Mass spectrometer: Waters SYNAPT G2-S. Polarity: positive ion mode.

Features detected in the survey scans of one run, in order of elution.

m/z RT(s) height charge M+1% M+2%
200.090 208 4.3e2 - - -
301.176 208 4.1e2 - - -
277.105 208 4.0e2 - - -
151.039 208 3.9e2 - - -
174.148 209 1.8e3 - - -
315.227 209 1.1e3 - - -
209.116 209 1.1e3 - - -
121.039 209 9.9e2 - - -
435.128 209 8.6e2 - - -
610.182 209 7.6e2 - - -
417.118 209 5.5e2 - - -
423.174 209 5.3e2 - - -
144.361 209 5.3e2 - - -
191.106 209 5.2e2 - - -
208.060 209 4.6e2 - - -
326.086 210 2.0e3 1 15 -
438.236 210 1.9e3 - - -
144.317 210 4.7e2 - - -
275.196 210 4.5e2 - - -
331.116 212 1.8e3 - - -
247.095 212 1.1e3 - - -
154.086 212 9.4e2 - - -
128.071 212 5.9e2 - - -
372.107 212 5.7e2 - - -
144.381 212 5.7e2 - - -
204.086 212 4.5e2 - - -
146.081 212 4.1e2 - - -
152.057 213 2.0e3 - - -
137.071 213 1.7e3 - - -
497.123 213 1.4e3 - - -
747.151 213 1.2e3 - - -
147.091 213 8.4e2 - - -
144.081 213 8.3e2 - - -
343.160 213 6.6e2 - - -
144.357 213 5.6e2 - - -
126.054 213 5.5e2 - - -
144.333 213 5.5e2 - - -
316.100 213 5.4e2 - - -
325.053 213 5.4e2 - - -
144.184 213 5.3e2 - - -
144.373 213 4.7e2 - - -
334.111 213 4.0e2 - - -
624.134 213 3.8e2 - - -
116.107 214 2.0e3 - - -
188.070 214 1.9e3 1 14 -
146.060 214 1.0e3 - - -
222.097 214 9.1e2 - - -
144.341 214 4.8e2 - - -
144.428 214 4.7e2 - - -
114.091 214 4.3e2 - - -
188.091 214 4.2e2 - - -
155.118 215 1.0e3 - - -
146.118 215 7.1e2 - - -
144.386 216 8.9e2 - - -
144.296 216 4.7e2 - - -
109.029 216 4.1e2 - - -
803.127 217 8.5e2 1 25 -
207.113 217 7.3e2 - - -
185.128 217 6.7e2 - - -
127.123 217 5.7e2 - - -
504.062 217 5.4e2 - - -
257.115 217 4.5e2 - - -
144.134 217 4.0e2 - - -
751.592 218 1.9e3 1 68 18
128.018 218 1.5e3 - - -
151.086 218 1.4e3 - - -
416.262 218 1.0e3 - - -
144.405 218 6.7e2 - - -
775.068 218 6.4e2 - - -
144.419 218 5.4e2 - - -
357.277 218 5.3e2 - - -
626.578 218 5.3e2 - - -
680.366 218 4.2e2 - - -
689.581 219 2.0e3 2 50 -
102.055 219 1.6e3 - - -
815.594 219 1.3e3 - - -
196.082 219 1.3e3 - - -
261.181 219 1.1e3 - - -
180.138 219 9.6e2 - - -
144.366 219 9.5e2 - - -
109.101 219 6.3e2 - - -
144.323 219 5.3e2 - - -
755.089 219 5.1e2 - - -
144.433 219 4.7e2 - - -
144.396 220 7.3e2 - - -
144.352 220 6.9e2 - - -
144.412 220 6.1e2 - - -
170.081 220 4.7e2 - - -
759.606 220 4.1e2 - - -
151.112 220 3.9e2 - - -
774.070 220 3.9e2 - - -
144.345 221 5.3e2 - - -
226.155 222 2.2e3 - - -
197.128 222 5.8e2 - - -
181.098 222 5.6e2 - - -
164.082 222 5.1e2 - - -
239.138 223 1.6e3 - - -
252.064 223 1.0e3 1 9 -
754.080 223 4.0e2 - - -
814.600 224 2.1e3 2 56 -
134.096 224 1.3e3 1 10 -
165.102 224 1.2e3 - - -
270.191 224 1.0e3 - - -
754.090 224 7.7e2 - - -
177.102 224 4.8e2 - - -
242.186 225 2.1e3 - - -
116.107 225 1.6e3 - - -
225.159 225 9.4e2 - - -
183.113 226 1.3e3 - - -
227.138 226 4.6e2 - - -
204.149 228 1.3e3 - - -
172.108 228 5.8e2 - - -
275.195 228 4.8e2 - - -
175.123 228 4.1e2 - - -
100.076 229 8.8e2 - - -
143.118 229 7.0e2 - - -
171.078 229 4.7e2 - - -
773.073 231 2.1e3 1 23 -
120.102 231 1.3e3 - - -
225.123 231 9.0e2 - - -
628.078 231 8.7e2 - - -
102.091 231 7.3e2 - - -
138.103 231 6.6e2 - - -
752.099 231 5.8e2 - - -
276.159 231 4.8e2 - - -
428.188 231 4.2e2 - - -
164.071 231 3.8e2 - - -
209.128 232 1.9e3 - - -
148.097 232 9.1e2 - - -
180.102 232 9.1e2 - - -
334.336 232 4.4e2 - - -
160.040 232 4.1e2 - - -
116.071 232 4.1e2 - - -
179.005 233 2.0e3 - - -
170.063 233 8.9e2 - - -
213.123 233 3.8e2 - - -
145.134 234 2.1e3 - - -
274.118 234 1.6e3 1 17 -
128.106 234 1.3e3 - - -
108.045 234 5.5e2 - - -
280.166 234 4.4e2 - - -
152.070 235 9.3e2 - - -
159.112 235 5.7e2 - - -
398.031 236 7.3e2 - - -
218.138 237 2.1e3 1 17 24
332.133 237 1.5e3 - - -
325.053 237 5.1e2 - - -
255.064 237 4.9e2 - - -
168.149 238 9.7e2 - - -
523.045 238 5.1e2 - - -
161.102 239 4.6e2 - - -
241.112 239 4.1e2 - - -
288.983 240 1.2e3 - - -
170.092 240 1.0e3 - - -
775.073 240 5.3e2 - - -
124.087 241 2.1e3 - - -
114.092 241 1.4e3 - - -
287.159 241 6.3e2 - - -
124.112 241 6.3e2 - - -
273.018 241 4.4e2 - - -
240.268 241 4.2e2 - - -
166.097 242 1.3e3 - - -
194.092 242 6.1e2 - - -
157.061 244 8.8e2 - - -
391.207 244 7.3e2 - - -
111.055 244 4.9e2 - - -
279.133 245 7.2e2 - - -
183.112 245 4.9e2 - - -
523.048 245 4.0e2 - - -
163.969 246 1.2e3 - - -
431.095 246 6.4e2 1 42 -
133.076 247 1.3e3 - - -
150.058 247 9.7e2 - - -
120.044 247 6.3e2 - - -
305.186 247 6.2e2 - - -
254.149 247 5.9e2 - - -
236.022 247 5.3e2 - - -
231.113 247 5.1e2 - - -
227.127 247 4.4e2 - - -
216.032 247 4.3e2 - - -
239.138 248 1.3e3 - - -
284.330 248 7.8e2 - - -
206.118 248 5.4e2 - - -
160.038 248 5.2e2 - - -
262.037 248 4.8e2 - - -
116.047 248 4.5e2 - - -
305.302 249 1.0e3 - - -
145.050 249 8.2e2 - - -
136.039 249 7.1e2 - - -
228.171 249 6.4e2 - - -
461.105 249 5.8e2 - - -
184.097 249 5.2e2 - - -
211.144 249 4.2e2 - - -
514.531 249 4.2e2 - - -
307.202 249 3.9e2 - - -
220.118 250 1.6e3 1 19 -
202.107 250 7.1e2 - - -
187.074 250 6.7e2 - - -
562.116 250 6.4e2 - - -
245.150 250 4.9e2 - - -
